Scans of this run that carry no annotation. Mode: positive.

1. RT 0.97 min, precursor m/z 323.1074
128.9664	11
130.9759	25
156.0337	25
161.9542	24
162.1471	18
166.9995	27
170.1193	34
177.9930	19
188.0015	31
189.0226	21
205.0074	28
206.0203	23
207.0300	100
208.0328	49
219.0456	25
228.0623	24
235.0637	21
249.0372	23
276.1505	21
278.0722	16
279.0450	20
284.0368	29
288.1093	21
291.0852	30
304.1096	15
320.0979	27
321.0903	8
321.1490	18

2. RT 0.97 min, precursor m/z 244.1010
105.0353	4
125.0531	23
134.1633	3
137.1174	8
141.0487	9
154.0771	100
181.0699	8
184.0035	10
199.0198	7
217.0912	2

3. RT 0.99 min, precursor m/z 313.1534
85.0864	5
99.0452	5
113.0702	6
121.0235	6
125.0536	10
136.0770	5
138.9889	7
139.0321	11
154.0544	7
154.0754	63
155.0066	6
157.0820	5
177.0652	9
179.0617	15
181.0711	26
195.0861	17
195.1205	8
197.0751	9
217.1015	5
219.0804	8
235.1080	14
235.1944	6
248.0640	5
255.0727	9
283.1753	5
293.1512	100
294.1554	17
298.1799	17

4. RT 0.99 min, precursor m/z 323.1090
130.9772	25
139.0537	29
143.9817	21
145.0177	23
154.0515	31
164.9820	21
165.9915	32
172.1305	25
177.9895	28
184.0554	21
188.0697	21
190.0814	25
204.0379	21
205.0376	30
206.0175	24
207.0404	100
208.0308	21
215.0873	20
216.1370	26
220.0390	24
265.0700	21
278.0841	23
281.0970	31
290.1061	20
295.1190	22
305.1645	24
321.1162	29
321.1512	60

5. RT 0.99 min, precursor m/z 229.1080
95.0849	22
95.0908	28
115.0899	31
116.0687	23
118.0862	47
133.0326	26
141.0583	19
151.0832	19
156.0730	25
158.1137	74
161.0620	10
162.0649	100
167.0408	4
183.1139	83
187.0110	12
207.0327	75
207.0555	46
211.1074	41

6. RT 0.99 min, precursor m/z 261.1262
131.8663	1
139.0895	1
143.1214	4
182.0765	5
191.0612	6
201.1187	6
219.1006	5
225.0854	8
227.0854	4
233.0928	5
237.0688	5
237.7861	2
238.0249	3
241.1533	3
242.1458	3
243.1267	11
244.0891	4
244.1470	4
257.0811	7
261.1291	100

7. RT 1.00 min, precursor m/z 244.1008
111.0527	3
114.0406	10
135.1009	8
149.0067	10
154.0741	100
163.0530	9
163.0823	11
165.0504	8
176.0659	6
176.0938	12
184.9894	11
189.0401	10
209.0609	9
210.0686	6
239.0608	8

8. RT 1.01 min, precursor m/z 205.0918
104.0335	2
114.0532	10
115.0574	2
118.0677	3
132.0810	3
142.0592	2
146.0595	10
159.0916	2
182.0638	2
188.0686	100
188.1030	2
189.0693	11
191.0555	2
205.0955	19

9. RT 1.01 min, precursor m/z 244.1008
96.0333	9
116.0461	11
125.0514	11
134.0549	8
141.0638	6
154.0735	100
156.0722	9
158.0682	4
173.0470	6
176.0961	20
181.0776	7
240.1350	7

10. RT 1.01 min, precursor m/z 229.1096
86.0944	25
95.0847	63
112.9694	12
116.0679	7
118.0829	31
118.8546	8
131.9812	13
135.0440	7
151.0482	27
154.0735	25
158.1131	13
161.0672	18
162.0597	100
162.0888	2
166.9979	13
183.1094	39
184.1103	16
187.0076	16
211.1048	15
213.1546	14
229.1122	40

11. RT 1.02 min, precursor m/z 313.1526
95.0846	8
139.0467	7
149.0561	8
154.0730	99
157.0432	7
158.1152	21
172.0461	8
179.0654	15
179.1319	6
180.0812	6
181.0705	46
190.0429	7
191.0658	7
195.0280	8
197.0728	9
217.0997	13
244.0826	7
246.0979	10
255.1772	7
258.8958	8
265.1129	7
279.2467	7
281.1511	16
293.1532	100
294.1555	29
298.1772	37
311.1108	9
311.3223	6

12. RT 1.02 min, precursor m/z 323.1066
96.0396	14
151.9772	16
154.0696	27
157.0844	20
184.0542	11
189.0253	30
189.0700	21
205.0079	11
205.0397	24
207.0076	16
207.0306	22
209.0666	8
220.0545	15
232.9984	14
237.0571	13
251.0738	12
252.9984	15
304.1214	15
313.9437	7
323.1084	100

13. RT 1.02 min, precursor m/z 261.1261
115.0057	12
135.0506	16
135.1008	11
147.9805	17
150.0590	28
168.0834	21
186.0781	5
187.0673	17
191.0509	25
209.0617	21
213.1578	14
215.7594	7
216.1216	13
219.0554	50
220.0811	19
221.0852	14
225.0804	19
227.0227	14
237.0596	100
239.0548	11
242.1570	14
243.1289	22
259.1648	15

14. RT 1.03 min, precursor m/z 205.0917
132.0803	3
139.0489	2
144.0804	6
146.0596	18
154.0700	4
159.0898	8
188.0695	100
189.0782	7

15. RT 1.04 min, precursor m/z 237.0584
87.0420	9
89.0590	5
115.0031	8
120.0822	8
148.9912	6
161.1144	6
165.0401	6
169.0581	9
171.0275	9
173.0508	8
189.0431	19
190.0440	4
191.0590	43
192.0578	8
207.0510	5
209.0698	51
210.0731	5
219.0544	100
219.1297	6
220.0544	8

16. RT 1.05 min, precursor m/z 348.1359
157.0834	41
164.0308	18
169.0583	25
181.0754	29
182.0744	19
188.0722	22
189.0704	29
190.0508	12
192.1111	24
194.9102	16
208.0616	100
208.1059	21
209.0651	17
214.1116	39
219.1394	20
247.0852	21
255.0477	23
267.0498	20
273.0651	56
287.1104	22
290.1031	19
299.1555	26
303.1072	16
314.8755	17
318.1144	12
330.9707	18
333.0252	12
346.2088	17

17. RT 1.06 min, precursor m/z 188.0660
114.0503	2
117.0723	12
127.0792	7
131.0815	6
144.0610	6
146.0569	19
146.0846	6
148.9876	4
188.0687	100

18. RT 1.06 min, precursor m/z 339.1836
101.0625	4
109.0382	2
120.0802	3
146.0609	9
146.1010	2
157.0746	3
158.0868	2
159.0915	3
188.0705	64
189.0756	5
189.1177	2
190.0763	2
203.0747	2
205.0948	100
205.9215	3
206.0971	11
250.1096	2
260.1908	2
280.1449	3
291.1575	2
292.1733	3
295.3221	3
322.0140	2

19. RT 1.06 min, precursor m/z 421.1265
157.0789	6
171.0336	11
173.0502	9
191.0590	12
193.0537	17
202.0896	6
209.0670	8
211.0687	35
212.0667	7
217.1039	11
219.0579	7
232.1408	9
241.0343	25
242.0422	8
259.0254	12
259.0634	12
263.0905	10
287.0393	35
287.1271	6
288.1196	6
288.9829	5
292.9076	8
305.0513	100
306.0545	15
306.1496	7
377.1400	7
419.2194	5
421.1324	25

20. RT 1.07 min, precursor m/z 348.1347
99.0788	87
158.1169	69
168.1086	89
174.9847	65
181.0621	83
191.0516	63
198.9339	51
199.9824	13
202.1205	87
208.0630	100
209.0710	54
209.2055	29
215.0478	41
215.1214	71
237.0698	57
249.0383	72
256.9923	93
273.9940	95
281.1239	22
284.1558	49
305.1522	77
307.0976	54
314.8815	52
328.1178	58
334.1836	68

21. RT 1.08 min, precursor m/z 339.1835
109.0377	5
144.0796	5
146.0587	16
170.0590	4
188.0687	99
188.1087	6
189.0753	10
189.1529	2
203.0782	8
205.0623	5
205.0980	100
206.0964	19
207.0742	5
254.1361	3
266.1485	5
277.0431	5
280.1491	11
281.1577	4
291.1580	5
311.1287	2
321.0301	4
322.1399	6
337.1006	5

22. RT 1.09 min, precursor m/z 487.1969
157.0849	41
163.9662	17
168.1031	27
191.0574	40
205.1024	31
231.0325	27
243.0641	15
261.1326	27
263.0823	15
266.9842	19
267.1082	18
275.0778	26
280.0174	17
307.1351	49
314.8574	15
327.1027	17
353.1143	80
354.1136	7
355.0930	15
356.0590	17
356.1797	23
371.1250	100
374.0433	22
393.9944	11
398.4725	36
399.1689	18
401.3109	20
461.3402	16

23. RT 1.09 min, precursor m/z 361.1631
148.0737	11
157.0810	49
157.1086	14
158.0258	11
158.0826	8
166.9996	10
170.1260	15
175.1168	33
199.1166	9
203.0241	10
207.0376	19
211.1026	10
212.0694	11
212.0924	9
216.0893	23
226.0687	39
226.9974	15
227.0680	13
227.1480	9
229.1253	14
261.1566	11
289.1484	43
290.1053	10
298.1225	14
314.0629	18
319.0305	11
323.1175	15
361.1660	100

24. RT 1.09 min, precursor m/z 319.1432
98.0621	20
116.0553	39
118.0879	56
123.1158	50
156.0697	70
162.0583	98
166.0633	54
185.0127	79
187.0182	48
203.0238	69
209.0650	100
219.1205	87
229.1631	52
230.0801	65
234.0939	98
255.1480	54
256.1190	48
278.9901	43
302.1263	62

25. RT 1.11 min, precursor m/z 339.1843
146.0647	14
157.0841	5
157.1128	7
159.0929	9
188.0688	100
188.1326	5
189.0735	10
205.0956	90
206.0765	5
206.0976	3
279.0288	8
301.0241	7
303.0112	8
317.1090	5
318.0783	8
320.0194	6
321.0131	5
329.2031	4
337.3046	5

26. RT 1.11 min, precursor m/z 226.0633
139.0384	71
157.0406	83
164.0662	36
181.0696	94
190.9458	52
191.0406	100
198.0720	89
203.9363	37
209.0629	64

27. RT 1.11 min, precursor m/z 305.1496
102.0545	76
153.1279	88
164.0673	67
191.0607	67
207.0549	97
207.9821	95
211.9984	64
229.2204	18
233.0712	100
243.0237	50
258.0100	65
259.0424	23
266.0307	83
278.0461	66
279.0646	73
286.9318	33
287.0213	52
287.1133	64
301.0550	87
303.1341	90

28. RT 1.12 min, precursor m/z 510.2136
103.0557	12
168.9719	13
191.0789	18
206.0572	10
243.0432	19
276.9216	8
279.1337	10
280.1077	13
281.9579	17
301.0649	22
304.1025	70
308.1427	14
325.1476	13
340.9265	12
352.0623	19
365.0223	15
376.1268	100
377.1389	50
378.1457	17
382.9840	15
388.8467	10
397.1100	13
413.1173	16
439.4955	12
463.2927	9
471.1101	14
482.0522	12
487.2977	20

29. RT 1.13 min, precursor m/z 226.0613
139.0332	35
154.0440	36
154.0763	47
157.0829	100
169.0388	58
179.0625	35
180.1048	27
205.0689	41
207.0218	26

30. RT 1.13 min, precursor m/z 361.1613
96.0894	21
116.0675	19
157.0789	28
158.1191	22
163.0697	20
195.0863	8
212.0895	31
217.0575	16
224.9984	26
226.0699	100
226.9922	13
229.1570	35
230.1538	18
236.0989	20
243.0422	15
247.1310	17
250.0838	13
262.1494	17
265.1122	12
286.1248	29
289.1564	18
315.0698	18
331.2107	15
340.8797	17
359.1992	15

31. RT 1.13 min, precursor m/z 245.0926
154.0744	55
184.1292	100
196.0278	82
204.9248	48
229.1151	80

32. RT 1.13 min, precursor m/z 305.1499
104.1052	4
153.0244	6
157.0814	7
166.0848	8
171.0267	8
171.0599	11
206.0323	5
206.1024	7
207.0470	11
209.0706	8
212.0605	5
217.8621	10
219.1305	10
229.0694	9
260.0354	8
277.0383	7
278.0544	11
279.0964	7
294.0515	6
305.1542	100

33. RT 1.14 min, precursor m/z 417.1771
141.0949	15
190.0625	18
205.0910	11
223.0698	14
228.1243	100
229.1289	39
281.1509	13
283.9950	25
284.0709	18
305.0440	17
314.8445	18
319.0306	15
335.0457	15
359.1281	21
362.0742	12
371.2193	16
374.1638	13
400.2401	11
401.1091	9
402.0094	13
415.2514	14

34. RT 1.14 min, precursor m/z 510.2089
156.0204	20
166.9770	22
206.0340	25
219.0453	17
222.1506	20
243.0471	18
261.0841	26
280.1503	14
287.0761	20
304.0375	22
304.1090	100
305.1166	33
307.1037	39
308.0685	15
317.1340	20
321.0870	25
337.0529	17
350.1562	19
369.1295	31
376.0931	22
376.1358	48
377.1330	53
378.1281	19
379.0586	16
395.1188	20
431.2876	25
492.8288	20
498.5058	24

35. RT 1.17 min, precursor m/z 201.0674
106.1022	9
139.0739	38
151.0233	42
169.1611	50
175.1205	43
179.0244	45
182.9702	31
184.9689	100
194.9875	36

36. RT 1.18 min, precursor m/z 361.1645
154.0736	8
163.0727	9
198.0313	10
207.0533	9
211.0663	7
212.1134	9
213.1575	12
221.0963	9
226.0009	9
226.0661	47
227.0982	9
228.0720	8
229.1278	8
230.1094	18
231.0929	9
232.2104	10
247.1340	9
286.9170	8
289.1465	58
296.1921	9
319.0498	9
327.1153	7
331.2046	7
343.2087	8
345.1303	10
359.1576	7
359.2110	15
361.1695	100

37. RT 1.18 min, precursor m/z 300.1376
95.0847	60
123.0764	48
154.0569	44
159.0874	36
160.0615	40
161.0583	26
169.9133	7
182.0476	21
186.0313	12
195.1170	37
209.1043	30
211.0232	37
233.0720	31
239.1403	29
250.9770	24
255.0482	30
273.0514	95
281.9154	23
283.1714	100
283.1972	27
284.1755	14
285.9745	23
298.1630	36

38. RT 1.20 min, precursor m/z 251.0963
78.9966	3
131.0724	10
165.0325	10
175.1288	8
193.9580	3
198.9261	8
205.0758	5
208.9541	10
216.9380	17
223.0743	44
223.1350	11
224.0695	13
225.0795	10
228.9655	8
229.1259	8
234.0424	10
234.9518	100
251.0962	6

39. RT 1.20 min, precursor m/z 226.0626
139.0341	58
148.0821	56
148.1116	79
157.0821	84
189.9703	58
209.0202	54
209.1381	92
210.0717	100

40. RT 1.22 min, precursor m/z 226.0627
123.0777	43
125.0922	25
148.9954	54
157.0843	100
165.0333	32
184.9772	38
191.0579	35
197.0743	68
198.0415	32
204.9471	31
207.9894	22
210.0475	27
223.0645	27

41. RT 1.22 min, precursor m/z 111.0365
90.5270	26
97.0248	13
97.2890	8
98.5131	23
99.5326	100
100.0334	29
100.2721	12
100.5079	10

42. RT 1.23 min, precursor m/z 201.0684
140.0529	57
166.9744	62
176.9815	100
184.0968	50
184.9733	19

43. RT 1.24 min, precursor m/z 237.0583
89.0621	4
100.9904	5
112.9900	5
131.0679	4
133.0826	6
143.9994	3
151.0282	9
166.0859	7
173.0415	4
173.2180	2
184.9596	4
189.0399	17
191.0603	25
195.1268	6
203.1733	4
209.0392	7
209.0680	38
210.0887	6
219.0522	100
220.0593	12
221.0525	5

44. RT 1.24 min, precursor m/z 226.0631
122.0294	64
123.0413	54
155.1103	44
157.0809	50
158.0857	78
179.0704	79
180.0675	66
184.9635	100
185.0425	8
188.9755	41
209.0689	26
213.0187	14

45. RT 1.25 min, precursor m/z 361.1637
116.9588	39
157.0799	80
157.1079	53
172.9716	64
202.1177	42
207.0286	46
209.0677	31
211.1136	39
213.1580	47
215.0185	22
226.0625	39
227.0768	24
229.1223	42
236.0677	37
242.1500	31
248.1414	53
263.0729	38
272.9193	47
278.0428	26
284.1037	25
289.1530	100
291.1417	67
302.1209	33
345.1237	40
349.2270	19
356.1472	39
359.1016	40
359.2344	27

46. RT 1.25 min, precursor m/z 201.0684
149.9831	79
158.9696	70
159.9622	57
186.0401	100
194.9070	49

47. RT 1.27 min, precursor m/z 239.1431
89.0593	25
133.0838	100
133.9279	2
134.0988	9
177.1085	9
192.0613	8
195.1215	36
204.0169	8
206.0635	14
220.0499	7
224.1253	10
239.1470	98

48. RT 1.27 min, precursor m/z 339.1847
158.1205	10
165.0862	9
170.0549	9
181.0683	5
188.0722	75
189.0735	16
190.0681	5
205.0967	100
206.1014	36
207.1095	30
214.1177	10
219.0524	6
227.0782	6
235.1974	10
255.0699	3
262.0646	10
271.0291	3
273.8807	5
275.0715	12
280.1534	14
281.0813	8
281.1534	12
283.7419	7
306.8914	8
325.1956	10
332.8252	12

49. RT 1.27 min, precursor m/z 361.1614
114.0496	35
158.1192	57
187.0757	31
197.0084	34
203.0927	41
218.0859	59
223.0437	63
224.9940	94
226.0609	100
229.1562	64
232.9057	69
249.1138	39
270.1243	37
289.1424	49
291.1326	37
298.1357	53
302.1193	54
303.0756	57
314.2269	46
316.1655	37
317.1488	50
328.1358	42
331.2058	42
332.0579	41
341.2435	40
345.1245	40
347.1424	49
359.1064	61

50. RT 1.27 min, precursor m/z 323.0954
143.0315	7
159.0996	6
189.0396	10
204.1093	9
205.0441	13
207.0448	8
209.0647	9
228.1193	8
233.0674	18
234.1566	10
251.0768	15
277.0947	100
278.1003	6
279.0936	10
295.1106	8
296.1091	7
304.0873	7
304.7205	9
305.0435	6
321.1161	7
321.1535	22

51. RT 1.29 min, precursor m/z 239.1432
89.0600	21
125.0539	6
133.0854	50
134.0871	2
135.0411	2
151.0853	4
171.0350	4
177.1146	24
190.0440	3
195.1241	19
205.1541	4
210.0716	10
220.1175	5
221.0422	3
223.1241	8
239.1460	100

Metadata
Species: Homo sapiens
Mass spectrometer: maXis
Extract: ethanol-water 1:1
Clinical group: healthy
Method: C18 reverse phase, ESI positive, maXis
Material: facial skin swab
Title: Shiseido skin samples
Keywords: skin, beauty products
Repository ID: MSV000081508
